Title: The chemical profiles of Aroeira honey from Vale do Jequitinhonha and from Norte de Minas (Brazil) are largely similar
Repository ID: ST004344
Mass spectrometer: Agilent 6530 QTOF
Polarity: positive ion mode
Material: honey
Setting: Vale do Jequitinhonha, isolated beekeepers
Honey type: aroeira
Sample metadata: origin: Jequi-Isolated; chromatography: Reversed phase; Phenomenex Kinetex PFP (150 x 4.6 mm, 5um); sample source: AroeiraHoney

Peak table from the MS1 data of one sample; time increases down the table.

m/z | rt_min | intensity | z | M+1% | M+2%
227.114 | 11.08 | 3.8e3 | - | - | -
116.972 | 11.08 | 1.8e3 | - | - | -
376.125 | 11.08 | 1.5e3 | - | - | -
363.111 | 11.08 | 1.3e3 | - | - | -
283.106 | 11.08 | 1.1e3 | - | - | -
100.929 | 11.09 | 1.9e3 | - | - | -
307.102 | 11.09 | 1.9e3 | - | - | -
160.072 | 11.09 | 1.4e3 | - | - | -
228.062 | 11.09 | 3.1e3 | - | - | -
132.076 | 11.09 | 1.2e3 | - | - | -
388.161 | 11.10 | 2.4e3 | - | - | -
325.112 | 11.10 | 1.7e3 | - | - | -
253.102 | 11.10 | 1.3e3 | - | - | -
365.107 | 11.11 | 4.7e3 | - | - | -
387.092 | 11.11 | 3.8e3 | - | - | -
127.034 | 11.11 | 2.0e3 | - | - | -
403.126 | 11.11 | 1.4e3 | - | - | -
114.088 | 11.11 | 1.3e3 | - | - | -
409.146 | 11.11 | 1.1e3 | - | - | -
183.097 | 11.11 | 1.1e3 | - | - | -
351.131 | 11.12 | 2.4e3 | - | - | -
203.079 | 11.12 | 1.8e3 | - | - | -
263.124 | 11.12 | 1.6e3 | - | - | -
305.095 | 11.12 | 1.3e3 | - | - | -
305.151 | 11.12 | 1.3e3 | - | - | -
137.093 | 11.13 | 3.4e3 | - | - | -
401.113 | 11.13 | 2.8e3 | - | - | -
309.127 | 11.13 | 2.5e3 | 1 | 32 | -
407.125 | 11.13 | 2.0e3 | - | - | -
286.131 | 11.13 | 1.5e3 | - | - | -
268.112 | 11.13 | 1.4e3 | - | - | -
391.128 | 11.13 | 1.2e3 | - | - | -
237.053 | 11.13 | 1.2e3 | - | - | -
121.061 | 11.14 | 3.5e3 | - | - | -
285.125 | 11.14 | 3.3e3 | - | - | -
327.140 | 11.14 | 3.1e3 | - | - | -
163.110 | 11.14 | 2.1e3 | - | - | -
281.064 | 11.14 | 2.0e3 | - | - | -
201.075 | 11.14 | 1.8e3 | - | - | -
149.053 | 11.14 | 1.6e3 | - | - | -
116.928 | 11.14 | 1.4e3 | - | - | -
155.103 | 11.14 | 1.2e3 | - | - | -
375.186 | 11.14 | 1.1e3 | - | - | -
217.046 | 11.14 | 1.6e3 | - | - | -
373.182 | 11.14 | 1.5e3 | - | - | -
280.152 | 11.14 | 1.2e3 | - | - | -
221.083 | 11.15 | 1.7e3 | - | - | -
120.041 | 11.15 | 1.6e3 | - | - | -
247.082 | 11.16 | 2.6e3 | - | - | -
401.175 | 11.16 | 2.3e3 | - | - | -
217.102 | 11.16 | 1.4e3 | - | - | -
231.100 | 11.16 | 1.2e3 | - | - | -
340.175 | 11.17 | 3.2e3 | - | - | -
148.038 | 11.17 | 1.5e3 | - | - | -
444.239 | 11.17 | 1.3e3 | - | - | -
449.196 | 11.18 | 5.4e3 | 1 | 28 | -
123.113 | 11.18 | 4.4e3 | - | - | -
169.119 | 11.18 | 3.2e3 | - | - | -
657.365 | 11.18 | 2.9e3 | 1 | 24 | -
287.144 | 11.18 | 1.8e3 | - | - | -
141.955 | 11.18 | 1.3e3 | - | - | -
162.050 | 11.18 | 1.2e3 | - | - | -
234.146 | 11.18 | 1.2e3 | - | - | -
133.097 | 11.19 | 3.3e3 | - | - | -
415.124 | 11.19 | 3.3e3 | - | - | -
321.124 | 11.19 | 2.9e3 | - | - | -
109.064 | 11.19 | 2.3e3 | - | - | -
109.025 | 11.19 | 2.2e3 | - | - | -
105.067 | 11.19 | 2.1e3 | - | - | -
313.165 | 11.19 | 1.9e3 | - | - | -
399.146 | 11.19 | 1.7e3 | - | - | -
317.119 | 11.19 | 1.5e3 | - | - | -
515.280 | 11.19 | 1.5e3 | - | - | -
295.149 | 11.19 | 1.4e3 | - | - | -
404.259 | 11.19 | 1.3e3 | - | - | -
111.040 | 11.19 | 1.2e3 | - | - | -
631.308 | 11.19 | 1.1e3 | - | - | -
331.171 | 11.20 | 3.3e3 | - | - | -
229.138 | 11.20 | 1.6e3 | - | - | -
376.231 | 11.20 | 1.5e3 | - | - | -
149.090 | 11.20 | 1.3e3 | - | - | -
127.071 | 11.20 | 1.3e3 | - | - | -
249.101 | 11.20 | 1.2e3 | - | - | -
411.113 | 11.20 | 1.2e3 | - | - | -
441.798 | 11.20 | 1.2e3 | - | - | -
153.087 | 11.20 | 1.2e3 | - | - | -
329.159 | 11.20 | 2.9e3 | - | - | -
516.208 | 11.20 | 2.3e3 | - | - | -
265.093 | 11.20 | 1.9e3 | - | - | -
325.113 | 11.20 | 1.8e3 | - | - | -
371.127 | 11.20 | 1.8e3 | - | - | -
139.108 | 11.20 | 1.7e3 | - | - | -
121.097 | 11.20 | 1.7e3 | - | - | -
111.082 | 11.20 | 1.4e3 | - | - | -
150.124 | 11.20 | 1.3e3 | - | - | -
291.112 | 11.20 | 1.2e3 | - | - | -
121.047 | 11.21 | 5.3e3 | - | - | -
335.097 | 11.21 | 3.3e3 | - | - | -
283.083 | 11.21 | 1.8e3 | - | - | -
311.147 | 11.21 | 1.8e3 | - | - | -
